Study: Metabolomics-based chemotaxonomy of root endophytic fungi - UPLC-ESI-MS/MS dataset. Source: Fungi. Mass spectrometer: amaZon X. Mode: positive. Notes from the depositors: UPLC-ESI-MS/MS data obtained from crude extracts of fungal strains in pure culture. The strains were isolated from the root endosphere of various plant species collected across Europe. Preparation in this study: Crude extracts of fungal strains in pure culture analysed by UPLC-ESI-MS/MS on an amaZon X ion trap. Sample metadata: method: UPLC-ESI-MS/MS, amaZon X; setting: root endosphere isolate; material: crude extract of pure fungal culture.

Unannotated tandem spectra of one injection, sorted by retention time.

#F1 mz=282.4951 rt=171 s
mz <- c(111.0551, 123.1517, 125.1015, 133.0218, 134.9900, 137.0836, 138.8837, 141.0218, 142.0844, 145.0838, 149.1445, 163.1625, 170.0844, 181.1164, 184.0739, 185.1156, 188.0843, 204.9590, 221.0528, 233.0206, 245.1950, 247.2045, 250.1469, 251.1470, 263.0347, 264.0303, 265.2117, 266.1169)
intensity <- c(139, 182, 139, 114, 114, 146, 175, 218, 233, 110, 182, 391, 145, 122, 200, 280, 178, 120, 144, 255, 155, 924, 124, 244, 172, 91, 999, 94)

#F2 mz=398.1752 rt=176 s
mz <- c(160.0533, 172.1462, 174.9906, 192.9286, 209.9282, 213.1219, 253.1539, 254.0532, 265.0841, 269.2094, 270.1506, 291.0535, 293.2715, 298.9918, 308.8765, 310.1563, 311.1783, 326.2300, 327.3306, 335.0553, 336.0234, 350.7861, 363.0615, 363.3055, 378.3549, 379.3431, 380.2518, 382.2893)
intensity <- c(269, 135, 162, 291, 146, 157, 254, 188, 145, 178, 376, 157, 278, 180, 145, 184, 164, 242, 241, 300, 206, 333, 420, 999, 622, 299, 497, 251)

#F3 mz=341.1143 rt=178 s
mz <- c(121.1225, 136.1156, 137.1467, 152.9286, 165.0211, 191.0518, 243.1467, 244.1466, 247.2717, 262.2083, 266.3337, 279.0529, 281.1156, 284.0845, 285.0909, 292.9594, 300.1473, 303.2098, 312.1781, 312.9904, 314.0533, 321.1156, 321.8828, 322.1830, 323.0849, 323.3236, 324.1418, 329.8036)
intensity <- c(999, 231, 389, 240, 352, 259, 574, 234, 404, 181, 351, 246, 242, 218, 192, 269, 323, 569, 424, 204, 527, 799, 529, 430, 927, 191, 225, 385)

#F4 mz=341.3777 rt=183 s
mz <- c(103.0530, 105.1438, 116.0214, 124.0532, 151.1155, 151.8962, 177.1812, 232.9950, 237.1472, 253.1736, 266.0844, 266.7717, 277.0214, 281.1129, 282.2719, 283.2722, 285.2739, 295.2404, 297.2132, 312.2094, 314.2787, 315.7723, 319.9937, 322.2409, 322.8032, 324.1302, 325.2097, 326.8035)
intensity <- c(864, 492, 343, 572, 977, 247, 500, 480, 441, 534, 239, 288, 313, 536, 999, 434, 711, 526, 832, 246, 352, 328, 781, 490, 381, 876, 499, 349)

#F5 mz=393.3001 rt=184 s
mz <- c(169.1469, 200.1780, 211.0221, 238.8658, 248.1779, 251.0631, 252.9908, 261.0845, 266.1228, 268.1770, 269.1744, 274.2092, 309.2513, 311.2404, 322.2093, 329.3344, 332.1783, 333.1651, 335.0843, 370.1154, 370.4554, 372.8029, 373.7720, 374.2408, 375.1950, 375.9593, 376.3031, 377.1420)
intensity <- c(125, 95, 87, 91, 221, 166, 89, 132, 119, 999, 337, 130, 143, 87, 103, 118, 131, 174, 136, 100, 119, 94, 140, 114, 173, 119, 424, 155)

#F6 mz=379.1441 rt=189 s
mz <- c(157.0660, 171.0720, 175.0530, 197.0507, 199.1306, 209.1777, 213.0801, 215.2421, 239.1726, 241.1781, 246.9906, 250.1784, 252.1885, 253.1083, 267.1780, 268.1396, 283.2405, 307.1914, 309.2713, 310.2411, 311.1157, 331.2717, 334.0934, 334.3313, 339.9907, 341.2717, 352.3970, 362.0545)
intensity <- c(488, 452, 198, 260, 156, 164, 380, 161, 223, 175, 265, 147, 461, 999, 306, 178, 136, 214, 589, 150, 147, 162, 165, 287, 130, 201, 172, 179)

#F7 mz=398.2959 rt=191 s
mz <- c(131.0524, 167.9287, 183.1422, 196.0957, 199.0447, 228.9907, 239.9933, 251.2382, 253.1146, 259.0532, 266.0840, 273.8035, 281.1468, 286.0216, 310.0816, 312.2405, 327.3345, 328.3270, 336.0844, 337.3006, 338.0576, 339.3152, 350.8347, 355.9917, 376.0529, 379.1893, 379.4169, 392.8017)
intensity <- c(274, 435, 456, 284, 281, 240, 245, 446, 999, 609, 257, 240, 721, 305, 856, 338, 450, 515, 474, 451, 610, 955, 335, 388, 469, 984, 691, 430)

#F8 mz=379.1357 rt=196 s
mz <- c(114.9907, 124.1156, 131.0283, 133.1758, 135.9638, 157.0214, 159.0540, 160.0881, 171.0798, 184.1781, 185.1259, 199.2398, 209.0561, 213.1114, 222.1155, 248.1567, 251.1151, 253.0488, 257.2108, 279.1709, 283.3142, 293.2042, 307.0334, 309.2336, 318.8347, 334.0207, 353.6542, 360.0741)
intensity <- c(153, 161, 189, 207, 159, 278, 510, 151, 465, 196, 535, 192, 155, 213, 173, 223, 999, 489, 242, 369, 310, 511, 232, 480, 179, 552, 264, 172)

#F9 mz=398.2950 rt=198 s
mz <- c(147.0568, 159.1498, 209.9592, 211.9910, 215.1471, 239.1155, 253.8655, 255.0845, 268.1467, 289.0849, 294.1466, 299.1408, 301.1220, 310.1838, 313.2433, 326.2094, 334.9280, 337.1052, 338.2095, 343.0540, 350.8655, 361.2094, 363.2462, 378.2337, 379.2613, 380.2385, 381.1557, 385.0218)
intensity <- c(541, 560, 618, 405, 467, 438, 329, 474, 382, 363, 336, 977, 999, 682, 336, 440, 500, 892, 440, 401, 378, 393, 489, 824, 345, 560, 715, 496)

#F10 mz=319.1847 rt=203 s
mz <- c(156.0929, 166.8082, 181.0082, 203.0747, 206.8655, 213.1155, 214.9596, 215.8974, 217.0050, 230.7718, 231.0349, 231.9625, 248.8075, 249.0867, 249.9908, 257.0198, 265.1009, 266.0539, 266.7804, 266.9710, 267.8031, 274.0847, 283.0311, 284.0136, 299.1776, 299.9986, 301.1287, 302.1331)
intensity <- c(191, 83, 210, 93, 119, 146, 131, 113, 163, 137, 160, 182, 77, 265, 200, 139, 303, 213, 82, 272, 211, 176, 999, 370, 186, 419, 988, 434)

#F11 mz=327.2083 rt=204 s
mz <- c(133.0041, 164.0825, 172.1781, 177.0136, 191.0744, 199.0483, 209.0838, 213.1467, 221.1157, 224.9280, 237.0833, 238.1411, 245.9695, 251.2405, 272.0529, 277.1155, 283.2409, 289.2396, 291.2392, 295.0218, 297.1782, 299.1157, 304.3542, 305.0221, 308.0511, 308.8657, 311.1155, 312.1469)
intensity <- c(202, 78, 409, 289, 291, 34, 205, 230, 420, 129, 63, 43, 296, 642, 137, 105, 194, 92, 84, 319, 727, 387, 195, 328, 769, 117, 269, 999)

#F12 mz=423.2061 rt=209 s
mz <- c(154.1472, 181.0840, 184.9280, 199.0217, 202.9283, 205.1779, 217.1156, 219.1780, 220.7717, 224.8973, 231.1839, 268.1154, 292.0842, 296.0842, 298.9905, 305.2718, 321.2719, 334.0490, 346.1472, 379.0146, 390.0216, 394.1481, 399.9604, 403.8002, 404.0654, 404.9905, 407.0529, 421.1782)
intensity <- c(476, 404, 239, 269, 353, 818, 577, 999, 342, 296, 298, 261, 569, 573, 256, 718, 455, 475, 257, 690, 329, 593, 352, 988, 390, 397, 396, 289)

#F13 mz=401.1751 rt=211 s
mz <- c(133.0834, 144.9840, 147.0252, 189.0443, 207.1883, 215.0675, 216.9595, 220.9904, 224.9907, 239.0996, 251.1038, 271.8840, 284.1467, 286.9593, 295.0763, 305.0239, 308.8344, 313.0346, 325.0900, 328.7733, 347.3032, 357.1528, 367.0838, 383.0896, 384.2914, 384.9283, 392.8192, 399.3185)
intensity <- c(681, 607, 156, 204, 677, 195, 168, 178, 160, 191, 553, 243, 184, 239, 330, 263, 193, 486, 261, 399, 197, 999, 172, 292, 180, 218, 167, 325)

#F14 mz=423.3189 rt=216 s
mz <- c(166.9283, 239.1507, 288.9930, 302.1785, 323.1782, 324.1780, 332.1155, 337.9280, 345.7404, 358.7746, 361.8027, 362.0778, 368.0578, 374.6779, 378.3035, 379.0529, 382.9931, 386.0532, 386.2510, 389.9279, 395.2731, 398.9906, 403.9718, 404.2004, 405.0116, 406.0988, 406.9815, 407.2883)
intensity <- c(270, 167, 233, 147, 368, 276, 378, 136, 150, 229, 193, 505, 135, 166, 271, 236, 414, 325, 176, 185, 173, 268, 560, 548, 999, 388, 321, 145)

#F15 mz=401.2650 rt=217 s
mz <- c(133.0665, 145.0507, 163.0751, 177.1216, 188.9866, 195.0654, 207.1087, 215.1178, 220.9752, 230.9597, 239.2010, 251.0481, 276.9640, 283.0843, 295.0819, 296.3056, 307.1472, 313.0386, 336.9986, 339.0533, 348.9911, 357.1996, 365.9905, 367.0623, 369.0219, 382.2085, 383.1089, 385.3032)
intensity <- c(514, 635, 166, 227, 176, 260, 359, 461, 218, 101, 164, 496, 97, 110, 280, 179, 101, 437, 171, 358, 110, 556, 102, 102, 143, 149, 999, 116)

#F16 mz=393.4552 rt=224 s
mz <- c(185.1270, 207.0529, 209.1439, 211.1977, 215.2095, 216.0190, 225.1779, 251.1491, 267.2510, 268.1180, 269.0784, 279.2094, 284.0219, 289.0222, 293.1671, 300.0600, 300.1723, 306.8038, 319.1794, 335.2217, 336.2008, 344.0218, 351.2672, 361.1078, 375.1154, 375.9335, 376.1536, 377.0432)
intensity <- c(102, 111, 92, 213, 199, 556, 114, 93, 224, 456, 260, 97, 107, 98, 220, 999, 143, 137, 92, 105, 110, 98, 114, 383, 967, 171, 205, 214)

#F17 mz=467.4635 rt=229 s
mz <- c(155.0219, 173.0218, 213.1157, 217.0530, 228.0844, 280.9019, 320.1783, 334.0645, 335.0542, 354.6787, 365.8991, 369.3988, 392.1538, 405.1158, 407.1371, 408.0845, 420.0220, 422.1266, 423.1565, 424.1571, 425.2094, 433.1231, 440.2414, 441.2404, 443.0220, 444.1781, 449.1459, 451.7856)
intensity <- c(184, 136, 125, 218, 192, 271, 121, 393, 224, 213, 208, 272, 133, 304, 323, 133, 136, 360, 999, 161, 127, 271, 118, 162, 158, 129, 438, 363)

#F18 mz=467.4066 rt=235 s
mz <- c(141.8987, 261.0183, 305.1381, 334.0210, 334.9908, 361.0571, 376.0219, 383.2721, 387.0217, 396.1781, 403.2411, 405.1978, 406.2348, 407.0847, 418.9907, 422.0099, 423.1230, 430.1471, 431.1468, 437.9301, 442.8034, 443.6783, 445.2281, 448.0203, 448.2874, 449.0571, 450.3972, 453.7127)
intensity <- c(222, 134, 127, 256, 74, 70, 114, 103, 178, 134, 165, 137, 287, 72, 192, 155, 999, 75, 146, 160, 156, 109, 102, 228, 234, 87, 86, 109)

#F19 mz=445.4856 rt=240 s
mz <- c(133.0722, 145.0307, 162.9279, 171.1198, 177.0901, 177.9352, 189.0633, 207.0672, 215.0705, 220.2420, 221.0649, 232.9950, 239.0736, 251.0975, 279.0825, 280.2004, 283.1148, 295.1391, 296.1840, 313.1489, 339.1527, 357.1483, 383.1022, 383.9618, 401.1096, 411.3892, 419.4273, 427.1791)
intensity <- c(742, 399, 178, 380, 744, 246, 575, 519, 511, 238, 204, 190, 406, 778, 182, 199, 161, 747, 174, 253, 427, 549, 286, 239, 999, 421, 150, 517)

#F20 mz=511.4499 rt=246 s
mz <- c(217.0518, 301.0215, 303.0828, 335.2092, 361.2422, 377.0460, 379.1157, 380.0541, 381.2091, 395.9903, 405.0531, 405.2547, 406.1468, 407.2390, 423.2147, 425.0833, 437.8960, 438.1188, 449.0346, 449.2052, 449.7408, 456.1169, 467.2480, 492.3334, 493.1997, 493.9575, 503.4586, 505.1206)
intensity <- c(52, 45, 55, 269, 189, 374, 156, 110, 82, 52, 180, 305, 161, 37, 176, 37, 53, 131, 332, 75, 190, 108, 999, 39, 530, 52, 83, 157)

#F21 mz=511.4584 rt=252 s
mz <- c(290.2093, 313.1332, 316.9954, 335.0292, 337.1208, 342.9905, 347.1466, 361.2014, 362.1155, 376.1160, 378.9964, 390.0547, 412.9227, 422.2407, 438.0218, 445.9596, 451.8300, 464.1153, 466.0532, 467.1807, 467.4800, 468.1832, 469.9907, 475.8368, 488.5530, 493.1694, 494.1640, 495.1484)
intensity <- c(210, 198, 174, 119, 123, 180, 138, 308, 205, 160, 138, 201, 446, 179, 114, 157, 126, 128, 221, 999, 115, 492, 113, 116, 124, 781, 299, 663)

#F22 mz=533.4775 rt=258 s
mz <- c(176.9981, 189.0540, 189.9361, 195.0678, 207.0361, 215.1334, 216.0885, 221.0896, 232.9006, 239.0682, 251.0604, 252.1525, 283.1367, 295.1120, 327.2756, 339.0746, 356.9679, 383.1761, 401.2554, 427.2235, 434.0815, 445.2735, 446.4324, 471.2419, 489.1958, 514.9057, 515.2557, 516.0130)
intensity <- c(463, 355, 135, 134, 134, 520, 172, 261, 159, 468, 395, 210, 768, 171, 136, 506, 134, 646, 181, 209, 239, 572, 137, 140, 999, 139, 228, 129)

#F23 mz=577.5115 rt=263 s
mz <- c(175.0755, 176.8767, 177.0992, 189.1328, 195.0378, 215.0635, 216.1501, 219.0507, 221.0646, 232.9648, 239.0545, 251.2594, 259.1421, 283.1396, 295.1617, 313.1410, 338.9567, 383.2055, 427.1512, 429.1160, 445.2397, 471.1541, 471.3659, 473.1977, 489.1482, 489.2239, 533.2426, 559.2192)
intensity <- c(237, 489, 372, 273, 293, 845, 206, 230, 625, 315, 312, 206, 299, 626, 431, 220, 328, 647, 234, 226, 228, 230, 228, 219, 999, 205, 829, 430)

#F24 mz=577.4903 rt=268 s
mz <- c(177.0550, 189.0540, 215.0774, 221.0768, 239.1233, 265.0648, 283.1058, 284.1891, 327.0950, 339.1380, 371.2175, 383.0906, 383.2564, 401.2157, 417.0069, 427.1760, 430.9281, 433.0902, 445.2244, 471.1714, 472.0797, 489.1834, 515.1152, 530.1469, 533.2407, 540.8391, 559.2379, 560.2195)
intensity <- c(426, 328, 188, 336, 499, 218, 401, 149, 193, 450, 170, 393, 346, 170, 160, 182, 166, 172, 382, 398, 170, 722, 310, 164, 999, 237, 180, 206)

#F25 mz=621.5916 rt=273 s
mz <- c(177.0690, 215.0034, 220.8109, 221.0841, 232.9069, 239.0670, 259.1347, 283.0566, 284.1026, 295.0545, 304.0543, 327.1182, 330.0220, 339.1580, 371.2266, 383.1223, 401.1578, 457.9384, 471.1604, 476.7095, 533.2432, 557.0225, 577.2396, 603.1807, 603.3966, 603.8500, 604.1572, 604.3593)
intensity <- c(556, 323, 166, 291, 173, 334, 361, 282, 240, 364, 178, 629, 193, 540, 470, 175, 579, 400, 241, 233, 999, 153, 922, 249, 181, 235, 151, 154)

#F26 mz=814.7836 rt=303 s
mz <- c(403.2062, 405.1859, 417.1968, 421.1690, 423.2327, 427.1173, 431.2171, 432.0385, 433.0383, 435.1673, 451.1468, 493.9021, 709.3610, 714.2499, 734.2111, 753.3627, 755.0925, 777.0537, 777.6475, 778.1755, 778.4985, 779.4410, 794.1489, 794.8604, 796.3154, 796.9876, 797.3899, 798.3578)
intensity <- c(31, 117, 71, 65, 39, 32, 51, 47, 39, 49, 31, 51, 80, 37, 64, 42, 34, 42, 39, 31, 34, 38, 39, 37, 32, 113, 999, 245)

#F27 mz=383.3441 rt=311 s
mz <- c(187.1446, 189.1228, 221.0789, 271.0868, 293.1504, 311.1925, 312.1347, 329.1980, 330.2206, 347.1636, 348.1740, 364.1960, 365.1714, 365.8218, 366.2087)
intensity <- c(56, 60, 33, 32, 39, 135, 34, 534, 135, 999, 248, 40, 528, 35, 74)

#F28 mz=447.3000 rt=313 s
mz <- c(209.1307, 237.1177, 238.1267, 265.1193, 266.1507, 363.0908, 411.0972, 429.1284, 430.1749, 431.0398, 437.6959, 439.1624)
intensity <- c(323, 999, 142, 254, 43, 31, 49, 337, 46, 42, 49, 95)

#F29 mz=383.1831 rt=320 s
mz <- c(173.0347, 188.1999, 191.0414, 193.0918, 223.2219, 225.1220, 235.0074, 263.1762, 286.9991, 291.0536, 309.1869, 311.2950, 313.1469, 327.1283, 328.2711, 329.1860, 330.3347, 337.0502, 345.1893, 346.2943, 347.1442, 348.1261, 349.1156, 359.7404, 363.1379, 364.2143, 365.1595, 366.2160)
intensity <- c(57, 60, 95, 114, 212, 146, 55, 69, 89, 81, 66, 65, 109, 116, 104, 331, 64, 55, 150, 147, 929, 354, 62, 59, 999, 452, 909, 115)

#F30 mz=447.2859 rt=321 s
mz <- c(150.0473, 209.0551, 209.2599, 210.0217, 217.0736, 237.1239, 243.9282, 246.0219, 279.2092, 281.0332, 342.9281, 367.1178, 369.0794, 375.1168, 382.9856, 386.1635, 389.1880, 391.1382, 392.0757, 392.8343, 400.0544, 411.0575, 414.3419, 420.7718, 425.1151, 428.2361, 429.0994, 431.1900)
intensity <- c(142, 175, 127, 187, 179, 999, 137, 215, 148, 270, 120, 136, 190, 240, 140, 233, 613, 124, 214, 123, 144, 180, 129, 129, 238, 339, 666, 925)

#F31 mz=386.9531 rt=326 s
mz <- c(227.1030, 228.0577, 229.1305, 245.0887, 246.9666, 247.1229, 339.0402, 349.2366, 367.1774, 368.1915, 369.1533, 370.1442)
intensity <- c(92, 40, 145, 160, 55, 31, 39, 39, 527, 123, 999, 145)

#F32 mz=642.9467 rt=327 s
mz <- c(321.1073, 486.1019, 488.1288, 489.1554, 490.1158, 504.1322, 505.0526, 623.1004, 624.1321, 625.1353)
intensity <- c(53, 123, 95, 59, 37, 82, 41, 999, 461, 169)

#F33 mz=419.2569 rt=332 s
mz <- c(263.0874, 307.0092, 324.0903, 362.1052, 363.0783, 364.0902, 401.1787, 403.1655)
intensity <- c(30, 31, 54, 211, 999, 167, 36, 99)

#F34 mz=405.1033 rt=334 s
mz <- c(245.1068, 246.1428, 247.1140, 248.1373, 249.1295, 263.0854, 263.2505, 265.1492, 303.0632, 357.1680, 359.1289, 360.0835, 369.1672, 371.0920, 385.1740, 386.1288, 387.1575, 388.1454, 389.1741)
intensity <- c(58, 33, 999, 140, 164, 126, 63, 111, 30, 51, 110, 33, 51, 112, 192, 53, 578, 140, 81)

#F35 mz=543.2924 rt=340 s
mz <- c(448.1009, 463.0959, 464.1079, 465.1084, 481.0722, 490.0540, 507.1000, 508.0671, 509.0875, 523.1180, 525.0464, 525.9930, 527.0097)
intensity <- c(77, 629, 222, 42, 118, 42, 291, 116, 32, 43, 999, 258, 62)

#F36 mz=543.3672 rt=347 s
mz <- c(448.0692, 463.0671, 464.0546, 481.0394, 489.9925, 507.0291, 508.0624, 525.0529, 526.0627, 527.0239)
intensity <- c(47, 516, 180, 41, 43, 128, 75, 999, 230, 38)

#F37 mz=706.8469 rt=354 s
mz <- c(380.3434, 398.3409, 399.3462, 560.3546, 561.3555, 562.3500)
intensity <- c(50, 375, 119, 999, 429, 76)

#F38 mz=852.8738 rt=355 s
mz <- c(398.3659, 399.3802, 706.4427, 707.3832, 708.4051)
intensity <- c(229, 66, 999, 423, 104)

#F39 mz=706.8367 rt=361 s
mz <- c(343.0557, 380.3059, 398.3280, 399.3414, 560.3426, 561.3296, 562.3109)
intensity <- c(43, 40, 418, 88, 999, 422, 70)

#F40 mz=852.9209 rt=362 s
mz <- c(331.3052, 349.1701, 380.3155, 398.2761, 399.3558, 418.1562, 419.1210, 419.2687, 420.2115, 421.1872, 455.1936, 456.1964, 457.1405, 457.3288, 655.1634, 706.3890, 707.4395, 708.3839, 744.3161, 745.2473, 746.1702, 790.2000, 814.1706, 816.1935, 832.0554, 832.2857, 833.1820, 835.1053)
intensity <- c(50, 60, 34, 167, 44, 35, 67, 39, 41, 117, 999, 362, 71, 34, 35, 930, 428, 85, 45, 55, 79, 39, 45, 44, 43, 45, 84, 41)

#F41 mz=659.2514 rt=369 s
mz <- c(323.0139, 323.9590, 340.9841, 341.9775)
intensity <- c(351, 41, 999, 131)

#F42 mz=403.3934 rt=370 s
mz <- c(227.0849, 228.0497, 245.0591, 247.0996, 249.0663, 263.1210, 264.1124, 339.1087, 357.2158, 359.1811, 367.1550, 368.1056, 369.1418, 375.2312, 384.1298, 385.1440, 386.1623, 387.1174)
intensity <- c(372, 88, 251, 84, 97, 999, 142, 41, 110, 82, 515, 46, 65, 33, 94, 764, 148, 203)

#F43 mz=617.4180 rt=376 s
mz <- c(547.0979, 548.0813, 549.0464, 573.1335, 575.0427, 576.0157, 577.0338, 598.9652)
intensity <- c(416, 179, 68, 33, 999, 323, 57, 35)

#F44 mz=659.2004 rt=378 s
mz <- c(288.9603, 321.8687, 385.0244, 396.0843, 538.9263, 559.0518, 566.0219, 567.0492, 595.3321, 599.0444, 605.2173, 606.1110, 609.0149, 613.1364, 613.9846, 614.2161, 621.9971, 623.0380, 624.0341, 626.9789, 638.1581, 639.8555, 640.2371, 640.8978, 641.2204, 642.0172, 643.1429, 649.7728)
intensity <- c(220, 249, 217, 177, 285, 193, 322, 202, 186, 387, 199, 275, 242, 307, 194, 179, 294, 439, 438, 245, 208, 328, 999, 400, 404, 356, 376, 332)

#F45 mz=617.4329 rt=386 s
mz <- c(243.0216, 265.9594, 290.1782, 337.9698, 453.2407, 477.1469, 540.8970, 547.0214, 548.0522, 553.1157, 557.9604, 561.1310, 563.0962, 564.0717, 570.0878, 571.9481, 573.0692, 574.9915, 576.0626, 576.9556, 581.1270, 588.9816, 598.2070, 599.0189, 599.2196, 600.0540, 600.8766, 601.1446)
intensity <- c(32, 32, 35, 33, 33, 47, 48, 399, 268, 40, 36, 38, 33, 41, 71, 63, 51, 999, 270, 39, 38, 34, 164, 109, 124, 129, 62, 66)

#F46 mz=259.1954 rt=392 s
mz <- c(145.1146, 183.1772, 185.0212, 187.1505, 189.0522, 190.8027, 191.0472, 200.8658, 201.0637, 202.9896, 213.0536, 217.0796, 231.1147, 234.9594, 239.9284, 240.9414, 244.0830)
intensity <- c(202, 62, 118, 644, 84, 167, 508, 359, 114, 73, 123, 65, 186, 401, 112, 999, 87)

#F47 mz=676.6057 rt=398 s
mz <- c(342.0243, 382.1304, 400.1387, 401.1333, 418.1680, 419.1071, 452.0309, 536.0347, 572.0586, 600.0686, 617.0280, 618.0695, 633.0864, 640.0964, 641.0003, 657.1530, 658.1140, 659.0897, 660.0894)
intensity <- c(31, 33, 93, 57, 40, 70, 44, 39, 30, 81, 243, 121, 69, 139, 74, 77, 999, 356, 91)

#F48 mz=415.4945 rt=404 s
mz <- c(171.0966, 199.1070, 217.1080, 238.1436, 302.0903, 303.0756, 312.1149, 313.1324, 330.1063, 358.0745, 397.1153)
intensity <- c(47, 93, 38, 114, 999, 135, 615, 165, 70, 82, 31)

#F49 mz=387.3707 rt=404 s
mz <- c(163.0415, 229.1244, 230.1463, 247.1168, 369.1492, 370.1748)
intensity <- c(52, 999, 145, 71, 265, 61)

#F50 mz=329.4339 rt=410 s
mz <- c(119.1031, 123.0798, 141.0350, 145.0838, 147.1189, 161.1377, 185.1326, 187.1146, 189.1516, 199.1426, 201.1340, 203.1426, 221.0799, 235.1069, 237.1111, 247.1008, 251.0970, 255.0890, 265.1638, 269.1399, 273.0974, 275.1867, 283.1679, 287.1157, 293.1482, 294.1758, 311.1690, 312.1583)
intensity <- c(56, 56, 58, 68, 136, 51, 72, 192, 117, 48, 78, 48, 48, 58, 53, 104, 98, 67, 63, 57, 154, 90, 79, 49, 500, 128, 999, 163)

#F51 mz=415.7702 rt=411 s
mz <- c(134.0932, 199.0728, 219.0197, 238.1777, 302.1315, 303.0856, 304.0871, 312.1357, 360.2195)
intensity <- c(84, 44, 144, 66, 241, 53, 999, 133, 49)
